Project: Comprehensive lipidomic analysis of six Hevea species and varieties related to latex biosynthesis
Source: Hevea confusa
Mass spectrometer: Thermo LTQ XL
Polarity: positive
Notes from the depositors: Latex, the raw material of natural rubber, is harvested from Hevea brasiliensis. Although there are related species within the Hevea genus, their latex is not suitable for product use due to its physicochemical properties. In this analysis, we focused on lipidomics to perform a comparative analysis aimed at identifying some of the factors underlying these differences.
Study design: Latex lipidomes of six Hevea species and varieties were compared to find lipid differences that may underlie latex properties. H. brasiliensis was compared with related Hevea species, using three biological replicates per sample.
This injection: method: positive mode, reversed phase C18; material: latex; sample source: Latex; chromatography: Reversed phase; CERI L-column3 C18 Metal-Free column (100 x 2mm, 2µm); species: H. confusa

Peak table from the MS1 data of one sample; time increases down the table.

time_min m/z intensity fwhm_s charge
9.09 1303.3 2.5e3 12 -
9.14 511.4 9.8e3 16 -
9.14 571.4 7.2e3 12 -
9.14 492.3 6.4e3 13 -
9.14 649.3 5.9e3 12 -
9.14 557.3 5.0e3 17 -
9.14 671.3 3.4e3 16 -
9.14 717.3 3.3e3 15 -
9.19 567.4 1.0e4 11 1
9.24 791.4 4.6e3 9 -
9.27 331.2 2.6e3 38 -
9.29 299.1 6.5e3 31 -
9.29 762.3 3.7e3 55 -
9.30 1032.5 2.4e3 11 -
9.30 1181.1 2.0e3 27 -
9.33 790.4 6.7e3 30 -
9.33 221.1 3.7e3 47 -
9.37 429.1 4.0e3 23 -
9.37 219.2 2.5e3 27 -
9.43 1031.5 4.0e3 37 -
9.43 533.3 3.1e3 41 -
9.48 341.1 4.4e3 15 -
9.49 488.3 2.8e3 19 -
9.49 356.1 2.1e3 29 -
9.52 767.3 3.2e3 48 -
9.52 375.1 2.7e3 17 -
9.52 415.1 2.6e3 25 -
9.55 341.1 4.9e3 7 -
9.56 431.2 3.8e3 22 -
9.56 640.2 2.0e3 12 -
9.63 487.3 7.4e3 58 -
9.63 401.1 3.1e3 31 -
9.63 209.1 2.4e3 13 -
9.68 746.3 2.3e3 12 -
9.74 439.3 6.8e3 9 -
9.74 265.2 5.0e3 11 -
9.76 621.2 4.1e3 87 -
9.79 639.2 5.3e3 79 -
9.87 300.3 4.8e3 14 -
9.87 745.3 4.0e3 54 -
9.87 431.2 2.9e3 11 -
9.90 283.3 5.5e3 17 -
9.90 583.2 2.2e3 26 -
9.94 498.2 1.9e3 18 -
9.97 487.3 6.4e3 39 -
9.97 371.1 2.6e3 27 -
9.97 209.1 2.3e3 19 -
10.00 994.4 3.5e3 18 -
10.00 349.2 2.7e3 14 -
10.02 341.1 5.2e3 28 -
10.03 299.1 6.7e3 110 -
10.03 497.2 4.0e3 57 -
10.05 1039.5 6.0e3 45 -
10.05 331.2 4.5e3 36 -
10.05 431.2 2.5e3 9 -
10.05 577.1 1.9e3 13 -
10.06 311.3 7.4e3 13 -
10.06 993.4 4.6e3 66 -
10.06 791.4 2.6e3 14 -
10.10 1038.5 7.9e3 18 -
10.10 1146.6 2.4e3 22 -
10.13 596.2 3.3e3 18 -
10.13 594.6 3.3e3 25 -
10.14 341.1 6.1e3 23 -
10.14 1015.4 2.7e3 28 -
10.21 1296.6 4.1e3 27 1
10.21 504.1 2.5e3 24 -
10.21 431.2 2.4e3 14 -
10.27 356.1 2.4e3 32 -
10.27 1280.6 2.4e3 12 -
10.27 519.2 2.1e3 19 -
10.39 221.1 3.9e3 54 -
10.39 209.1 2.3e3 20 -
10.45 341.1 6.6e3 20 -
10.58 339.3 4.5e3 9 -
10.63 481.3 5.6e3 13 -
10.63 596.2 2.0e3 18 -
10.66 223.1 5.0e3 96 -
10.70 339.3 2.8e3 14 -
10.70 579.2 2.6e3 5 -
10.74 203.2 2.8e3 10 -
10.75 341.1 5.8e3 6 -
10.75 504.2 2.5e3 7 -
10.77 1287.6 3.7e3 15 -
10.78 574.6 2.7e3 12 -
10.82 249.1 2.1e3 5 -
10.84 219.2 3.1e3 57 -
10.84 1263.5 2.9e3 5 -
10.85 1286.6 5.3e3 13 -
10.85 1261.6 4.9e3 23 -
10.85 497.2 3.5e3 15 -
10.86 341.1 5.1e3 14 -
10.91 621.2 3.0e3 28 -
10.94 256.2 4.1e3 6 -
10.98 209.1 2.6e3 19 -
10.99 1146.6 3.0e3 58 -
11.00 595.2 5.6e3 117 -
11.00 519.2 3.2e3 76 -
11.02 223.1 5.1e3 13 -
11.02 574.6 4.2e3 23 -
